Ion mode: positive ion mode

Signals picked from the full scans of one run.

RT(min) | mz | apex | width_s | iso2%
4.93 | 431.022 | 1.3e2 | 4 | -
4.93 | 439.028 | 5.5e1 | 5 | -
4.93 | 191.077 | 4.8e1 | 3 | -
4.94 | 572.021 | 1.5e2 | 3 | -
4.94 | 571.015 | 1.3e2 | 2 | -
4.94 | 746.102 | 1.0e2 | 3 | -
4.94 | 578.017 | 8.9e1 | 3 | -
4.94 | 119.051 | 8.5e1 | 4 | -
4.95 | 279.954 | 1.6e2 | 3 | -
4.95 | 161.951 | 7.7e1 | 3 | -
4.95 | 281.952 | 6.9e1 | 3 | -
4.96 | 200.015 | 6.1e1 | 4 | -
4.96 | 903.154 | 7.3e1 | 4 | -
4.97 | 355.106 | 9.4e1 | 3 | -
4.97 | 561.147 | 4.7e1 | 5 | -
4.97 | 539.227 | 4.6e1 | 2 | -
4.99 | 573.263 | 1.7e2 | 3 | -
4.99 | 917.182 | 5.3e1 | 4 | -
4.99 | 182.957 | 5.0e1 | 9 | -
4.99 | 493.175 | 4.9e1 | 3 | -
5.01 | 469.119 | 1.2e2 | 4 | 31
5.01 | 485.108 | 8.6e1 | 5 | -
5.01 | 140.992 | 7.9e1 | 8 | -
5.01 | 539.232 | 4.7e1 | 3 | -
5.03 | 355.111 | 1.5e2 | 3 | -
5.04 | 563.057 | 8.6e1 | 5 | -
5.04 | 186.978 | 6.0e1 | 5 | -
5.04 | 325.098 | 4.6e1 | 3 | -
5.05 | 182.961 | 5.5e1 | 11 | -
5.05 | 186.952 | 4.6e1 | 6 | -
5.07 | 615.118 | 8.4e1 | 3 | -
5.07 | 335.053 | 6.5e1 | 4 | -
5.07 | 515.057 | 5.8e1 | 5 | -
5.07 | 408.984 | 6.1e1 | 3 | -
5.07 | 176.109 | 4.9e1 | 3 | -
5.08 | 140.994 | 7.6e1 | 8 | -
5.08 | 539.224 | 5.5e1 | 4 | -
5.08 | 149.929 | 5.4e1 | 16 | -
5.11 | 350.112 | 1.0e2 | 3 | -
5.11 | 393.060 | 4.1e1 | 5 | -
